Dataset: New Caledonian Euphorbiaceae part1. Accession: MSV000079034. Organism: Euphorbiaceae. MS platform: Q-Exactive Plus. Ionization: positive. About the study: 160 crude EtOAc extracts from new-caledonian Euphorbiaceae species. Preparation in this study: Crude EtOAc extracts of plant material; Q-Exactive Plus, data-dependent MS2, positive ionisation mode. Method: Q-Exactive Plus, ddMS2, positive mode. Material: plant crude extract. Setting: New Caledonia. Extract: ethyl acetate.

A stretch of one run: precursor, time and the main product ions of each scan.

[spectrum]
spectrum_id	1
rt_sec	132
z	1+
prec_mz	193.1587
       m/z Intensität
  135.1168        100
  193.1587         88
  109.1014         73
  175.1481         54
  119.0857         48
   95.0859         47
  107.0858         33
  133.1012         33
  123.0805         32
  121.1013         31
  137.0961         29
   83.0496         23
   81.0704         19
  149.1325         19
   69.0704         18
  109.0650         16
   69.0340         14
   83.0860         14
   93.0703         11
  151.1482         11
  123.1167         11
   55.0549         10
  151.1119         10
  105.0702         10
  111.0807          9
  136.1201          8
   67.0548          7
  138.1044          7

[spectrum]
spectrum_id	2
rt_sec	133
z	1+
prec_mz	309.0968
       m/z Intensität
  147.0439        100
  177.0546         75
  145.0283         19
   81.0340         14
  114.0914          9
  148.0473          7
   69.0342          5
   85.0287          5
  109.0286          5
  178.0579          5
  119.0495          5
   65.0519          3
   97.0287          3
  165.0549          2

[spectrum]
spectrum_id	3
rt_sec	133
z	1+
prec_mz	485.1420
       m/z Intensität
  485.1418        100
   64.0682         16
  114.0917         10
   64.0720          6
  153.0183          3
  281.0099          2
   87.0575          2
  225.8435          1
  103.9206          1

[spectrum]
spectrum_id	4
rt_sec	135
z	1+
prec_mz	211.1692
       m/z Intensität
  109.1015        100
  135.1169         72
   95.0859         32
  133.1013         19
  119.0858         18
  137.0961         17
  107.0858         16
  175.1482         16
   69.0705         16
   81.0704         14
  151.1481         14
   83.0496         12
  123.0807         12
  109.0651         12
  193.1588         12
  151.1117         11
  123.1170         10
  121.1014         10
   83.0861         10
   67.0548          8
   93.0703          8
  136.1202          7
  110.1048          7
  149.1325          6
   55.0549          6
   69.0341          6
   85.0653          5
  153.1275          4

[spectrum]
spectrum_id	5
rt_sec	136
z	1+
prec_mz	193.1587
       m/z Intensität
  135.1167        100
  193.1585         75
  109.1013         63
  119.0856         45
  175.1480         45
   95.0858         43
  133.1010         37
  123.0805         31
  121.1012         31
  107.0857         30
  137.0959         29
   83.0496         22
  149.1323         20
   81.0703         19
   69.0704         15
  109.0650         13
   83.0859         13
  151.1115         12
   69.0340         12
   55.0549         12
  151.1479         10
   93.0701         10
  123.1167         10
  105.0700          9
  111.0807          9
  136.1199          8
  138.1040          5
   67.0546          5

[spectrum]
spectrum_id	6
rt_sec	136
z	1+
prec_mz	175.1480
       m/z Intensität
  175.1481        100
  133.1012         61
  119.0857         54
  105.0702         13
   69.0705         10
  147.1168          8
   81.0704          8
   95.0859          5
  107.0858          5
  134.1043          4
  120.0889          4
   55.0549          3
  160.1246          2
   83.0861          2
   93.0701          2
  121.1013          2
  173.1323          2
   91.0546          1
  145.1011          1
  148.1203          1

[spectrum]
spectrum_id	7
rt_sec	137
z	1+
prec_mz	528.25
       m/z Intensität
  528.2504        100
  114.0917         28
  228.1596         11
  395.2048          5
  437.2156          5
  341.2419          4
  275.0741          3
  335.0962          3
  115.0954          3
  396.2077          3
  245.1861          2
   65.0522          2
  358.2709          2
  342.9919          2
  317.0853          2
  438.2206          2
  209.1649          2
  227.1762          2
  229.1635          2
  271.1486          2
  342.2475          2
  132.1022          1
  295.1497          1
   96.0814          1

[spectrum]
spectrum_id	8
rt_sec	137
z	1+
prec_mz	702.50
       m/z Intensität
  701.4944        100
  702.4974         87

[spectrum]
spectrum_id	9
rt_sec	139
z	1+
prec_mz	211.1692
       m/z Intensität
  109.1014        100
  135.1169         70
   95.0860         36
  119.0857         21
  137.0961         20
  133.1012         20
  107.0858         18
  175.1481         18
   81.0703         15
   69.0705         15
  151.1482         13
  123.0806         13
  193.1591         13
  109.0650         11
   83.0861         11
  151.1121         11
  121.1013         10
   83.0497         10
  123.1170         10
  137.0598          8
   93.0704          8
  136.1204          8
   55.0550          7
  149.1325          7
   67.0548          7
   69.0341          6
   99.0809          5
   85.0654          5

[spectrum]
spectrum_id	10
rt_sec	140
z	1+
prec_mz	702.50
       m/z Intensität
  702.4966        100
   63.8812          4
   63.8850          1

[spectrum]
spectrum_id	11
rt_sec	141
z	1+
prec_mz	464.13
       m/z Intensität
  301.0704        100
  302.0738         28
  147.0439         10
  286.0474          5
  303.0757          3
  148.0471          2

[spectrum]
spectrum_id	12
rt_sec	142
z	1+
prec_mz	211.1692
       m/z Intensität
  109.1014        100
  135.1167         80
   95.0859         36
  119.0856         22
  107.0857         21
  133.1012         20
   81.0703         19
  175.1480         18
  137.0959         18
   69.0704         17
  151.1479         15
  109.0651         14
  123.0805         13
  193.1587         13
   83.0496         12
  121.1013         12
  123.1168         11
   83.0859         11
  151.1116         11
  110.1047          8
   93.0702          8
   55.0548          8
   69.0340          8
   67.0548          7
  149.1321          7
  136.1200          6
  105.0701          5
   85.0651          5

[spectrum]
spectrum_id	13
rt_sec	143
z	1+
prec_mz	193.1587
       m/z Intensität
  135.1167        100
  193.1585         73
  109.1013         70
   95.0858         44
  119.0856         43
  175.1480         41
  133.1011         32
   81.0703         32
  123.0805         30
  107.0858         28
  137.0960         28
  121.1013         27
  149.1324         22
   83.0496         20
   61.0113         20
  105.0701         16
   69.0704         15
   83.0859         14
  109.0649         14
  129.0733         13
   55.0549         13
  161.0593         12
  133.0648         12
   93.0702         11
   69.0340         10
  151.1115         10
  151.1480         10
  123.1168          9

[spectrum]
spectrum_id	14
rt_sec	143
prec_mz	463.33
       m/z Intensität
  463.3257        100
  301.0707         71
  302.0742         11
  114.0916          5
  286.0463          3
  147.0442          3
  209.1645          1
  228.1592          1

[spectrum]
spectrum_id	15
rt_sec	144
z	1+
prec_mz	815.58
       m/z Intensität
  815.5815        100
   64.0509          3
   64.0471          2
   64.0535          1

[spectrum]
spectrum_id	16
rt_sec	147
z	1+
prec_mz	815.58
       m/z Intensität
  815.5804        100
   63.9815          5
   63.9851          3
   63.9885          1
   91.9194          1

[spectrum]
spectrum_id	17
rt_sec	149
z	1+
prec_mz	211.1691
       m/z Intensität
  109.1014        100
  135.1168         79
   95.0859         36
  119.0855         20
  107.0858         18
  137.0961         18
  133.1011         17
  151.1480         16
  123.0806         15
  175.1478         15
   81.0703         15
   69.0704         15
  109.0650         14
  193.1585         12
   83.0860         11
   83.0496         11
  121.1013         10
  151.1116         10
  123.1172          9
   67.0547          8
  149.1324          8
   93.0703          7
  110.1045          7
   69.0340          7
  137.0597          6
  136.1201          6
   55.0550          5
  105.0702          5

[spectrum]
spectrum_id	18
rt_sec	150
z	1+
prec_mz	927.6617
       m/z Intensität
  927.6611        100

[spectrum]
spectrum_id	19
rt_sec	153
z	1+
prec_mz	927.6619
       m/z Intensität
  927.6611        100

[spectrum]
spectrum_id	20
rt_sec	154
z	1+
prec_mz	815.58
       m/z Intensität
  815.5801        100
  403.7670          1
  471.2999          1
  199.8015          1
  141.0611          1
  220.8346          1

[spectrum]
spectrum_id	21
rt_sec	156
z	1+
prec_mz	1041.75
       m/z Intensität
 1041.7479        100
 1040.7454         83

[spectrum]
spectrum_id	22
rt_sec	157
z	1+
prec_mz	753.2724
       m/z Intensität
  445.1830        100
  189.0520         94
  753.2729         28
  444.1760         23
  446.1865         16
  429.1522         13
  190.0586         12
   64.0739         10
   64.0701          6
  430.1566          5
  331.0780          4
  114.0915          2
  626.9176          2
  585.2043          1
  519.7115          1
  498.1483          1
  111.0419          1
  344.0246          1
  149.0001          1
   92.9752          1

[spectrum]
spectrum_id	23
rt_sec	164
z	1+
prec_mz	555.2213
       m/z Intensität
  555.2204        100
  349.0896         17
  347.0732          2
  350.0931          2
  331.0779          2
  114.0914          1
  147.0441          1
  186.0292          1
  391.1719          1

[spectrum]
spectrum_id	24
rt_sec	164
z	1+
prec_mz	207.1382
       m/z Intensität
  149.0961        100
  207.1380         39
  189.1274         25
  123.0806         21
  184.9694         10
   95.0860          9
  165.1272          9
  161.1327          8
  147.1169          8
  107.0859          8
  150.0994          7
  171.1168          7
  119.0856          7
  105.0701          6
  109.0651          6
   59.0498          5
  121.1016          4
   83.0496          4
  133.0650          4
   64.0715          3
  151.0755          3
  190.1307          3
  137.0960          3
  147.0802          3
  123.1172          3
   71.0497          3
   69.0340          2
  115.9642          2

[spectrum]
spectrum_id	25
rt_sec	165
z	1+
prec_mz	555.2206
       m/z Intensität
  555.2199        100
  349.0893         23
  350.0932          7
  347.0738          4
  114.0916          4
  147.0442          3
  391.1737          2
  331.0787          2
   89.0603          1
  403.1379          1
  184.0968          1
  289.0692          1
  510.6792          1
  263.8293          1
  140.0681          1
  309.0603          1
  177.1905          1
  379.2490          1

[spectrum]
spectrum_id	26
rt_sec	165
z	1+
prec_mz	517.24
       m/z Intensität
  147.0439        100
  149.0958         11
  148.0474         10
  209.1526          4
  191.1434          4
  165.1270          3
  119.0492          3
  114.0915          3
  291.0855          2
  165.0544          2
  189.1272          2
  151.1115          2
  121.1016          2
   81.0338          2
  109.0286          2
  137.0964          1
  190.1310          1

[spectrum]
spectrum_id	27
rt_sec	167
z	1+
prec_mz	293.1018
       m/z Intensität
  105.0337        100
   83.0495         74
  131.0490         49
  111.0441         38
   55.0548          9
  114.0916          4
   85.0287          4
  103.0540          3
  106.0369          3
   81.0337          3
  189.8982          2
  155.1835          2
  132.0521          2
  139.0252          2
  109.0280          2

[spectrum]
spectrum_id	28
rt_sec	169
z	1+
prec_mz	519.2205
       m/z Intensität
  519.2189        100
  114.0913         29
  147.0440         12
  377.1920         10
  228.1599          4
  209.1640          3
  227.1757          3
  438.7238          3
  471.3672          3
  508.8744          3
  286.9486          3
  211.7550          3

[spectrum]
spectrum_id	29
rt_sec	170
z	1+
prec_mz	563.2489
       m/z Intensität
  177.0543        100
  145.0282         15
  178.0580          5
  521.7479          3
  425.4946          3
  412.3103          2
  114.0038          2

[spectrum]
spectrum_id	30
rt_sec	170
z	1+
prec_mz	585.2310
       m/z Intensität
  585.2285        100
  379.0991         22
  147.0440          7
  114.0913          7
  380.1061          4
   88.8637          3
  125.9503          3

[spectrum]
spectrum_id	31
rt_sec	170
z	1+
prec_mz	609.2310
       m/z Intensität
  412.1486        100
  394.1383         31
  397.1256         26
  382.1381         22
  114.0913         19
  177.0543         16
  413.1517         15
  609.2279         12
  379.1150         11
  383.1450          9
  363.1200          5
  411.1382          4
  367.1147          4
  175.0361          4
  395.1416          4
  228.1587          4
  425.1539          3
  365.1387          3
  325.0444          2
  537.3691          2
  268.8686          2
  147.0436          2
  282.0158          2
  401.8800          2
  145.0276          2
  156.1442          2

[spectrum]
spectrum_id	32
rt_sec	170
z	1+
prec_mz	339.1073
       m/z Intensität
  177.0544        100
  145.0282         40
   81.0338         16
   85.0287          7
  109.0285          7
  114.0914          7
  178.0585          7
   69.0340          3
   97.0288          2
  321.0967          2
   99.0444          2
   69.0704          2
  117.0334          2
   93.0702          2
   83.0854          2
   95.0857          2
  109.1010          2
   81.0700          1
  195.1861          1

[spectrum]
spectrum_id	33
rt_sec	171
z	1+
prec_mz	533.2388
       m/z Intensität
  147.0439        100
  271.0598         33
  114.0917         15
  148.0469          8
  165.0541          4
  291.0858          3
  149.0959          3
  452.2784          2
  272.0636          2
  184.1405          2
   69.0344          2
  385.0916          2
   83.0491          2
  419.0804          2
  119.0492          2
  207.1381          2

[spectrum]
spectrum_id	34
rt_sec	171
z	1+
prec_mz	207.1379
       m/z Intensität
  149.0959        100
  207.1376         63
  184.9690         30
  189.1270         30
  123.0805         25
  161.1321         11
   95.0859         11
  165.1270          9
   69.0340          9
  147.1167          9
  119.0854          9
  121.1014          9
  107.0860          8
  105.0701          8
  115.9641          8
  150.0992          8
  174.9846          7
  171.1162          6
  123.1169          6
  137.0958          6
  109.0647          5
  151.0749          5
  201.9424          5
   97.0649          3
  133.1009          3
  119.0486          2
  147.0801          2
   71.0497          2

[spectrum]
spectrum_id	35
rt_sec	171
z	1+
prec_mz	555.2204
       m/z Intensität
  555.2175        100
  349.0892         25
  114.0915         14
  347.0743          2
  228.1600          2
  137.0595          2
   87.8702          2
   88.0910          2

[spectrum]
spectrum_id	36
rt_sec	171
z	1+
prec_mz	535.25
       m/z Intensität
  147.0439        100
  148.0474         12
  114.0915          6
  165.0543          5
  291.0845          2
  119.0493          2
  107.0857          2
  125.0960          1
  173.1326          1
   71.0583          1
   81.0339          1
  149.0952          1
   95.0854          1

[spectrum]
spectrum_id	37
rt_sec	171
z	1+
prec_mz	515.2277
       m/z Intensität
  147.0438        100
  114.0911         15
  189.1270         11
  174.1039          8
  148.0472          6
  149.0962          3
  147.1170          2
  123.0806          2
  171.1167          2
   69.0704          2
  107.0856          2
  119.0491          2
  133.1012          2
  207.1375          2
  109.0650          2
  147.0808          1
   89.9587          1
   59.0501          1
  370.3288          1
  115.0957          1
  118.0046          1
   56.9065          1
  190.1305          1
   53.0593          1
  192.8097          1

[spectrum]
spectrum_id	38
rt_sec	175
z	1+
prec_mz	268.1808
       m/z Intensität
   74.0969        100
  195.0914         44
  268.1807         14
  175.1228         12
  196.0952          4
   75.1002          3
   91.0581          2

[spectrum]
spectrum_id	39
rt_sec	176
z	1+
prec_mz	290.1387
       m/z Intensität
  272.1278        100
  218.0809         57
  290.1384         33
  273.1314         10
  206.0808          6
  219.0846          5
  164.0702          5
  257.1048          4
  230.0811          4
  254.1171          3
  147.0434          2
   81.0696          2
  244.1322          2
  230.1167          1

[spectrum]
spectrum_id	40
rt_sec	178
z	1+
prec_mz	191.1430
       m/z Intensität
  191.1428        100
  109.1013         71
  107.0857         62
  173.1323         57
  121.1012         52
  135.0803         45
  131.0854         39
  133.1011         33
   71.0497         28
  147.1166         26
  105.0701         20
  123.0805         18
  149.1323         16
   85.0651         16
   93.0701         13
  149.0958         13
  109.0651         12
  145.1013         12
   95.0858         12
  119.0856         11
   95.0495         10
   67.0548         10
   97.0651         10
  121.0651         10
   81.0702          8
   63.9067          7
   91.0545          7
  158.1088          7

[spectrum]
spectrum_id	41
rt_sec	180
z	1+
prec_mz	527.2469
       m/z Intensität
  527.2455        100
  395.2049         12
  114.0916          5
  475.2425          2
  251.1348          2

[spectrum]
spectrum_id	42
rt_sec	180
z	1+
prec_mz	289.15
       m/z Intensität
  195.0915        100
  196.0949         25
  289.1523         24
   94.0654         12
   92.0495          2
   95.0687          1
   77.0391          1

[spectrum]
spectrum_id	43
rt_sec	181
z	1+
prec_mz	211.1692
       m/z Intensität
  109.1014        100
  135.1166         88
   95.0858         36
  107.0856         25
  175.1478         24
  188.9250         23
  119.0857         22
  133.1010         22
  123.1167         22
  151.1479         21
   81.0704         20
  205.9273         20
  137.0960         20
  193.1578         12
  123.0807         11
   83.0858         11
   69.0704         11
  109.0650         11
  105.0702          8
   83.0495          8
   99.0809          8
  121.1009          7
  151.1120          7
  170.9151          6
   67.0548          6
   57.0705          6
  211.1694          6
   67.9970          5

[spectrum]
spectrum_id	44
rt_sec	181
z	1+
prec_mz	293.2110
       m/z Intensität
  131.0491        100
   95.0859         28
  109.1015         24
  121.1014         14
   83.0496         13
  275.1996         11
  173.1329         11
  107.0857          8
  137.0956          8
  289.9483          8
  119.0859          7
   67.0985          7
  107.8600          6
   85.0650          6
  112.8475          6

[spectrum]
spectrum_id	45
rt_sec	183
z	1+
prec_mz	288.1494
       m/z Intensität
  195.0913        100
  288.1489         64
   94.0655         10
  196.0946          9
   81.0700          1

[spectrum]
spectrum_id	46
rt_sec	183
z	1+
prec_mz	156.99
       m/z Intensität
  125.0025        100
  106.9921         65
  115.9641         53
   97.0078         29
   74.9380         15
  133.9744         12
   78.9974         11
  126.9553          8
   92.9483          5
  110.0714          5
   53.9397          5
  133.9502          4
   72.9376          3
  113.9638          3
  144.9655          2
  114.9658          2
  151.9604          2
  130.0076          2
   86.9734          1
  112.9764          1
   90.9480          1
   88.9526          1
   73.9381          1
  148.0184          1
  105.9551          1

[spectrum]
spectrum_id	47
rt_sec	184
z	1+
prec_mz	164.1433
       m/z Intensität
  164.1429        100
  113.9637         45
   72.9376         12
  131.9738         11
  147.0439         11
   90.9479          9
   55.9350          7
   84.9599          6
  107.0856          3
  119.0493          3
   95.0495          2
  118.9424          2
  105.9349          2
  105.0700          2
  140.9720          2
  121.1009          2
  136.9526          2
   93.0699          2
  135.0435          2
  100.0244          2
  131.0487          1
   81.0701          1
  135.9454          1
  119.0852          1
   91.0543          1
  123.0437          1
   95.0861          1
  135.1041          1

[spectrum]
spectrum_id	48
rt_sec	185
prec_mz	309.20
       m/z Intensität
  309.2030        100
  147.0437         96
   81.0335          4
  119.0494          4
   81.0702          4
  114.0915          4
  250.8593          3
  204.9847          3
  139.0823          3
   58.8959          3
   81.9220          3
  173.9555          3

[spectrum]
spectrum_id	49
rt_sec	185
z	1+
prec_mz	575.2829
       m/z Intensität
  575.2842        100
  369.1501         23
  176.0701          9
  420.8257          4
  124.8675          4
  322.3710          4
   71.0863          4
  418.3425          4

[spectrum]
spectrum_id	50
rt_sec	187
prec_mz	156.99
       m/z Intensität
  125.0024        100
  106.9920         64
  115.9640         63
   97.0078         27
   74.9380         18
  133.9745         15
   78.9974         11
  126.9553          7
   53.9397          6
   92.9483          5
  110.0714          5
  113.9637          4
  133.9498          3
  144.9658          3
   72.9376          2
  114.9663          2
  116.9716          2
  148.0179          2
   61.0112          2
  151.9602          1
   73.9381          1
   86.9734          1
   88.9527          1
  105.9550          1
   60.9869          1
  112.9763          1
   90.9478          1

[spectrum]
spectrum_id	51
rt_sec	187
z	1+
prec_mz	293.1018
       m/z Intensität
  105.0336        100
   83.0495         78
  131.0489         64
  111.0440         34
   55.0548          7
   81.0339          7
   93.0702          6
   67.0548          5
  145.1006          4
